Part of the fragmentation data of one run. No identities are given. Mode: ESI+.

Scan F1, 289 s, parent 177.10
65.0376 (43), 67.0485 (16), 72.9323 (51), 79.0509 (18), 89.0355 (81), 89.0466 (31), 91.0525 (35), 94.9035 (26), 96.9579 (13), 96.9669 (7), 106.0426 (54), 117.0338 (54), 117.9359 (36), 118.0851 (22), 121.0295 (7), 131.0872 (57), 135.9303 (8), 145.0292 (56), 149.0177 (32), 149.0254 (25), 149.0341 (77), 149.0548 (12), 159.0735 (100), 177.1019 (53)

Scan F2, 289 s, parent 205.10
118.0649 (84), 132.0822 (7), 143.0669 (21), 146.0602 (100), 149.0239 (21), 159.0897 (51), 188.0720 (64)

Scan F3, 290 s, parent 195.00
79.0507 (32), 91.0521 (16), 121.0955 (12), 136.0504 (7), 149.0765 (100), 149.0950 (14), 163.0784 (50), 177.0644 (60), 177.0909 (15), 177.1008 (56)

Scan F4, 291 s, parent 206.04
73.0294 (72), 77.0359 (44), 142.0667 (100)

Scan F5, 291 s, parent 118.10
55.9336 (14), 57.9358 (2), 58.0654 (100), 59.0732 (33), 71.9282 (20), 72.0813 (7), 72.9364 (37), 89.9393 (9)

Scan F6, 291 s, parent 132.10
50.0118 (5), 51.0226 (19), 55.9346 (9), 56.9341 (6), 62.9323 (12), 62.9387 (4), 71.9281 (17), 72.9270 (9), 72.9339 (27), 73.9343 (12), 77.0392 (52), 86.0958 (3), 89.9420 (14), 90.9033 (100), 104.0460 (8), 104.0509 (12), 105.0327 (13), 113.9674 (5)

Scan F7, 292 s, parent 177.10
55.9332 (48), 65.0399 (29), 72.9349 (22), 79.0526 (19), 91.0547 (52), 95.0555 (7), 96.9621 (28), 117.0325 (39), 117.0687 (31), 117.9349 (23), 121.0244 (16), 131.0869 (25), 135.9254 (25), 145.0285 (39), 149.0226 (70), 149.0340 (18), 159.0890 (100)

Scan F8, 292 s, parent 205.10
77.0433 (32), 91.0535 (35), 95.0898 (72), 117.0577 (40), 118.0674 (100), 131.9695 (28), 132.0417 (42), 143.0779 (73), 144.0789 (30), 146.0599 (89), 186.9747 (76), 188.0681 (50), 188.0773 (59)

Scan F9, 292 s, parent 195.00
67.0555 (4), 77.0362 (34), 89.0580 (5), 91.0532 (70), 93.0658 (57), 95.0115 (15), 95.0499 (15), 116.0641 (17), 121.0621 (6), 149.0788 (88), 149.0953 (38), 159.0769 (39), 163.0726 (13), 163.0852 (26), 177.0895 (100)

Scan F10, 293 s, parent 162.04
55.9361 (18), 70.0688 (14), 73.0282 (100), 85.9380 (11), 92.0540 (9), 98.9599 (10), 105.0344 (16), 116.0728 (47), 144.0649 (9)

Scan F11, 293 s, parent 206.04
70.0649 (12), 118.0771 (47), 160.0935 (100), 188.1049 (59)

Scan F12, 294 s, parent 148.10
65.0380 (100), 77.0362 (40), 84.0446 (9), 92.0506 (29), 102.0305 (72), 120.0447 (45), 120.0795 (11), 130.0252 (35), 130.0381 (35)

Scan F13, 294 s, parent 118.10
55.9342 (12), 58.0645 (100), 59.0720 (36), 59.9323 (5), 71.9293 (28), 72.9364 (63), 89.9403 (16)

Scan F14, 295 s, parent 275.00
189.9948 (100)

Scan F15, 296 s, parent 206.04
73.0278 (50), 77.0383 (15), 119.0414 (73), 147.0616 (20), 174.0811 (22), 187.9789 (100)

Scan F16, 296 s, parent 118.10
55.9329 (11), 56.0475 (4), 58.0642 (100), 59.0726 (29), 71.9297 (30), 72.9363 (40), 76.9294 (10), 89.9381 (8)

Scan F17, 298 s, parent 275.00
233.9731 (100)

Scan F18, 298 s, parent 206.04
132.0436 (44), 147.0573 (46), 174.0751 (100)

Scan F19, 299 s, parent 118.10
55.9354 (11), 56.0487 (2), 57.8924 (6), 58.0651 (100), 59.0731 (28), 59.9286 (2), 71.9274 (15), 72.9377 (56), 76.9311 (6), 89.9381 (20)

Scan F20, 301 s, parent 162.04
70.0639 (14), 73.0276 (100), 116.0550 (6), 116.0694 (25), 144.0682 (2)

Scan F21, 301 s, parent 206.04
73.0270 (32), 73.0354 (32), 117.0516 (14), 119.0677 (27), 132.0458 (29), 145.0874 (30), 160.1021 (47), 178.0834 (100)

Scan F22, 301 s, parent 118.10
55.0518 (5), 55.9326 (9), 58.0651 (100), 59.0717 (31), 59.9293 (2), 71.9284 (18), 72.9374 (74), 76.9318 (10), 89.9396 (21)

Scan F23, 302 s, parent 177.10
55.9328 (24), 65.0401 (29), 71.9346 (3), 72.9366 (29), 77.0396 (10), 89.0400 (14), 89.9366 (4), 91.0582 (14), 93.0324 (4), 96.9642 (4), 117.0585 (16), 117.9365 (14), 121.0256 (8), 124.9670 (12), 131.1018 (9), 135.9213 (26), 135.9320 (13), 144.0555 (18), 149.0259 (100), 177.0988 (40)

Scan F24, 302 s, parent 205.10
57.0709 (4), 72.9359 (10), 115.0547 (24), 117.0684 (6), 119.0808 (19), 132.0458 (13), 132.0766 (13), 144.0826 (27), 146.0565 (100), 149.0267 (38), 151.0430 (21), 186.9689 (78), 186.9822 (16), 188.0727 (60), 205.1035 (41)

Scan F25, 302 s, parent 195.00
55.0549 (9), 68.0451 (5), 77.0359 (16), 84.9633 (17), 91.0536 (71), 93.0644 (24), 121.0955 (27), 131.0840 (14), 136.0464 (29), 140.0465 (30), 149.0799 (34), 149.0985 (38), 152.0582 (100), 153.0659 (31), 163.0804 (76), 177.0758 (54), 177.0936 (17)

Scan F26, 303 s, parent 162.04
70.0640 (25), 71.9273 (5), 73.0275 (100), 82.0146 (4), 98.9587 (7), 116.0709 (73), 126.9681 (4), 144.0423 (3), 144.0587 (9)

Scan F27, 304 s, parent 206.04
73.0265 (100), 73.0372 (33), 128.0560 (66), 160.0769 (74), 160.0939 (49), 188.1046 (27)

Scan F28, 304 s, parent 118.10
55.9337 (20), 58.0646 (100), 59.0720 (41), 71.9287 (19), 72.9361 (57), 89.9391 (17)

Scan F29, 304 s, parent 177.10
55.9355 (31), 65.0370 (22), 72.9341 (35), 91.0521 (52), 93.0683 (26), 94.8996 (40), 96.9611 (74), 117.9350 (74), 121.0651 (15), 131.0879 (16), 149.0232 (100), 159.0797 (69)

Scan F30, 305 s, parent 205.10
55.9345 (9), 94.9790 (48), 105.0682 (25), 115.0609 (39), 118.0692 (13), 123.0772 (20), 145.0770 (29), 146.0614 (88), 149.0217 (45), 186.9723 (100), 187.0664 (17)

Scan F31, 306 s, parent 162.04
57.9329 (7), 58.9440 (7), 70.0665 (16), 73.0278 (100), 88.0774 (7), 91.0583 (4), 99.9677 (5), 116.0700 (39)

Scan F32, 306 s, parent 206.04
132.0455 (100), 160.0961 (59), 188.0620 (16), 206.0402 (33)

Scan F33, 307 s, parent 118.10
55.9334 (5), 55.9378 (3), 56.9409 (6), 57.9329 (3), 58.0646 (100), 58.9429 (3), 59.0717 (43), 71.9285 (21), 72.9364 (43), 89.9405 (22)

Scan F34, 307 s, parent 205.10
55.9333 (26), 91.0597 (78), 115.0533 (62), 117.0689 (25), 132.0407 (100), 146.0631 (70), 147.0551 (42), 149.0233 (42), 158.9368 (29)

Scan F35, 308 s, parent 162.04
56.9380 (3), 70.0626 (39), 73.0279 (100), 85.0263 (4), 116.0699 (32), 134.0614 (10), 144.0658 (31)

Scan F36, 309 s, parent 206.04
120.9758 (50), 150.0133 (28), 160.1012 (100)

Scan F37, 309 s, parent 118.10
55.0516 (4), 55.9335 (22), 58.0641 (100), 59.0724 (31), 59.9302 (2), 71.9291 (17), 72.0776 (4), 72.9368 (59), 89.9383 (23)

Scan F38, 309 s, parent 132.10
50.0144 (19), 51.0235 (31), 55.9341 (14), 71.9286 (7), 72.9361 (14), 73.9379 (25), 77.0388 (100), 86.0944 (17), 89.9372 (14), 90.9022 (72), 104.0480 (35), 105.0317 (5), 113.9558 (16), 113.9641 (13)

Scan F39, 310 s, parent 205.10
95.0863 (25), 115.0511 (21), 121.1024 (7), 130.9256 (15), 132.0822 (7), 142.0691 (23), 146.0614 (39), 149.0209 (100), 163.9651 (25), 186.9686 (35), 188.0779 (97)

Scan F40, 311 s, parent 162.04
70.0640 (9), 73.0278 (100), 82.0134 (6), 99.9675 (4), 116.0467 (9), 116.0691 (31), 116.0760 (11), 127.9735 (5)

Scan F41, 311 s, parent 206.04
73.0282 (97), 103.0521 (71), 118.0667 (38), 120.0420 (19), 206.0396 (100)

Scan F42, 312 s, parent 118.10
55.9343 (17), 57.0573 (3), 58.0644 (100), 59.0737 (34), 59.9292 (8), 71.9298 (13), 72.9364 (53), 76.9290 (9), 89.9380 (19)

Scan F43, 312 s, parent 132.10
50.0150 (6), 51.0218 (52), 55.9343 (13), 62.9283 (18), 72.9294 (22), 73.9377 (17), 77.0376 (100), 86.0943 (9), 90.9034 (100), 104.0484 (19), 105.0311 (28), 105.0399 (5), 113.9573 (36), 132.0973 (5)

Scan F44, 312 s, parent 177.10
55.9324 (13), 57.9327 (16), 65.0373 (4), 71.9277 (9), 72.9372 (37), 89.0352 (39), 89.0459 (10), 89.9365 (7), 91.0521 (5), 94.8972 (45), 96.9636 (8), 105.0716 (5), 115.0516 (16), 116.0591 (17), 117.0383 (100), 117.9368 (39), 121.0276 (6), 134.0341 (6), 141.0687 (24), 145.0253 (47), 145.0349 (43), 149.0205 (75), 149.0552 (66), 149.0912 (13), 160.0723 (13)

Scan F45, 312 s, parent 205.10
65.0373 (6), 77.0380 (18), 91.0508 (7), 115.0508 (52), 118.0691 (45), 123.0830 (100), 132.0462 (8), 132.0738 (24), 144.0806 (33), 146.0605 (50), 149.0188 (68), 159.0809 (44), 163.9650 (53), 177.0641 (28), 186.9673 (38), 187.0789 (19), 188.0699 (38)

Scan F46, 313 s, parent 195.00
79.0546 (46), 93.0674 (33), 95.0527 (100), 121.0703 (25), 136.0476 (27), 149.0421 (14), 149.0791 (56), 152.0661 (42), 163.0707 (80), 163.0831 (15), 177.0951 (30)

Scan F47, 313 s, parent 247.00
105.0702 (5), 122.0991 (21), 229.0780 (100), 229.0905 (21)

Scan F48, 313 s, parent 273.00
84.0397 (67), 90.9067 (53), 155.0572 (69), 158.0943 (46), 175.1273 (73), 185.0577 (100)

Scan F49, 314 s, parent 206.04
70.0670 (29), 73.0287 (100), 135.0102 (27), 136.0715 (41), 160.0395 (89), 160.1038 (89)

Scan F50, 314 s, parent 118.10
55.9334 (21), 56.9435 (5), 58.0644 (100), 59.0723 (26), 71.9294 (16), 72.0805 (5), 72.9367 (55), 89.9401 (20)

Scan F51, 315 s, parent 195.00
75.0412 (68), 91.0531 (75), 93.0697 (76), 105.0343 (40), 149.0915 (96), 153.9127 (97), 163.0779 (100)

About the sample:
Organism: Mus musculus
Mass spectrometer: ABI Sciex 5600 TripleTOF
Genotype: Ahr heterozygous (Ahr+/-)
Material: serum
Treatment: none (chow diet)
Sample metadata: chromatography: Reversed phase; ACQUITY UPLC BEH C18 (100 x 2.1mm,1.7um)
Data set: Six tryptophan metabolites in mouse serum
